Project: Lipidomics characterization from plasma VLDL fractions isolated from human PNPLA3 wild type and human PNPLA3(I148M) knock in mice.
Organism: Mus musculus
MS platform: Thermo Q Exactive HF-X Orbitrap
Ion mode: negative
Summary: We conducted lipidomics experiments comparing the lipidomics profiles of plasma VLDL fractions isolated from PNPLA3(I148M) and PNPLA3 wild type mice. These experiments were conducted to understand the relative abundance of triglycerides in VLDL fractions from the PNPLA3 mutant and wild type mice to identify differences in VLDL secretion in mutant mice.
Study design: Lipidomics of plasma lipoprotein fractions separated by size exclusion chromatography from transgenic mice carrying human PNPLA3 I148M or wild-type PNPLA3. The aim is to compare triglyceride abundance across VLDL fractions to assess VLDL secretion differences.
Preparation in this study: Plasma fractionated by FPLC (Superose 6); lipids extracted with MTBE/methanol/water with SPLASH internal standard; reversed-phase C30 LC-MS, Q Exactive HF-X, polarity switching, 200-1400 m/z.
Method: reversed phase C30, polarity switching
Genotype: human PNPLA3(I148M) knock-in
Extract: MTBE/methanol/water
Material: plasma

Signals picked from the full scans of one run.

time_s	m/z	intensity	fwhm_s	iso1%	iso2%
5	248.8967	2.3e5	6	-	-
7	231.9317	9.2e6	4	-	-
7	390.8710	2.2e6	4	-	-
7	215.8683	2.0e6	4	-	-
7	205.8395	1.9e6	7	-	-
7	207.8366	1.9e6	5	-	-
7	257.9393	1.8e6	4	-	-
7	225.8972	9.8e5	5	-	-
7	232.9313	9.0e5	7	-	-
7	233.9306	5.0e5	4	-	-
7	315.0927	3.8e5	11	-	-
7	289.1156	3.1e5	4	-	-
7	362.8759	3.0e5	4	-	-
7	229.0943	3.0e5	4	-	-
7	215.1147	2.7e5	4	-	-
7	260.9163	2.3e5	5	-	-
12	249.0499	3.1e5	6	-	-
20	249.0495	3.6e5	17	-	-
23	352.8542	2.0e5	5	-	-
26	248.9019	4.5e5	9	-	-
38	248.9045	4.2e5	24	-	-
54	346.8722	4.5e6	16	-	-
54	348.8699	3.4e6	16	-	-
54	231.9316	2.5e6	4	-	-
54	356.9011	1.6e6	25	-	-
54	358.8992	7.5e5	24	-	-
54	312.9110	6.8e5	25	-	-
54	350.8675	6.5e5	6	-	-
54	210.8838	4.3e5	4	-	-
54	212.8816	3.0e5	4	-	-
54	314.9093	2.8e5	20	-	-
55	560.8763	4.1e5	20	-	-
58	231.9315	2.6e6	4	-	-
58	352.8540	4.8e5	4	-	-
58	469.7815	2.9e5	6	-	-
58	232.9315	2.3e5	9	-	-
58	348.8589	2.0e5	8	-	-
59	205.8395	2.7e7	5	-	-
59	201.8017	2.0e7	3	-	-
59	219.8915	3.4e6	4	-	-
59	221.8886	3.1e6	4	-	-
59	200.8051	1.8e6	3	-	-
59	203.7988	1.7e6	3	-	-
59	223.8857	9.9e5	4	-	-
59	208.8367	5.9e5	4	-	-
59	206.8394	5.5e5	4	-	-
59	249.0421	3.8e5	10	-	-
59	217.8959	2.1e5	4	-	-
60	207.8365	2.6e7	5	-	-
60	257.8192	1.3e7	4	-	-
60	255.8223	1.2e7	4	-	-
60	209.8335	8.4e6	5	2	13
60	259.8160	5.5e6	4	-	-
60	297.8693	2.8e6	4	-	-
60	299.8663	2.7e6	4	-	-
60	223.8485	1.8e6	4	-	-
60	262.0368	1.7e6	5	9	-
60	221.8515	1.7e6	4	-	-
60	339.9163	1.6e6	4	-	-
60	203.8441	1.6e6	5	-	-
60	341.9134	1.5e6	4	-	-
60	261.8127	9.7e5	4	-	-
60	301.8632	8.9e5	4	-	-
60	219.8452	8.3e5	4	-	-
60	265.8508	6.5e5	4	-	-
60	252.0079	6.0e5	4	-	-
60	343.9102	5.7e5	4	-	-
60	225.8455	5.5e5	3	-	-
60	221.8423	5.4e5	4	-	-
60	222.8522	4.9e5	4	-	-
60	220.8552	4.0e5	5	-	-
60	229.9204	3.9e5	5	-	-
60	267.8476	3.6e5	5	-	-
60	330.0244	2.4e5	5	-	-
61	215.8683	2.8e6	6	-	-
61	217.8653	1.7e6	6	-	-
61	316.9484	3.0e5	5	-	-
61	238.9317	2.6e5	5	-	-
61	349.9454	2.2e5	5	-	-
61	307.8978	2.0e5	5	-	-
62	249.0454	5.1e5	80	-	-
62	257.9393	3.3e5	7	-	-
63	248.9019	5.3e5	45	-	-
63	249.0499	3.6e5	19	-	-
63	248.9057	2.2e5	8	-	-
65	244.9081	2.0e5	14	-	-
70	279.0866	3.2e5	35	-	-
70	248.9537	2.0e5	5	-	-
72	242.1763	3.5e5	10	-	-
72	249.0415	3.3e5	6	-	-
72	275.8244	3.1e5	4	-	-
72	273.8276	3.0e5	4	-	-
72	211.0972	2.2e5	9	25	-
77	209.0945	5.9e5	9	10	-
78	225.0718	9.3e5	7	11	-
79	536.9751	4.2e5	8	13	48
80	448.0422	3.9e5	11	12	-
83	309.1713	2.4e5	9	-	-
83	237.1261	6.1e5	10	12	-
84	293.1762	7.9e5	9	19	-
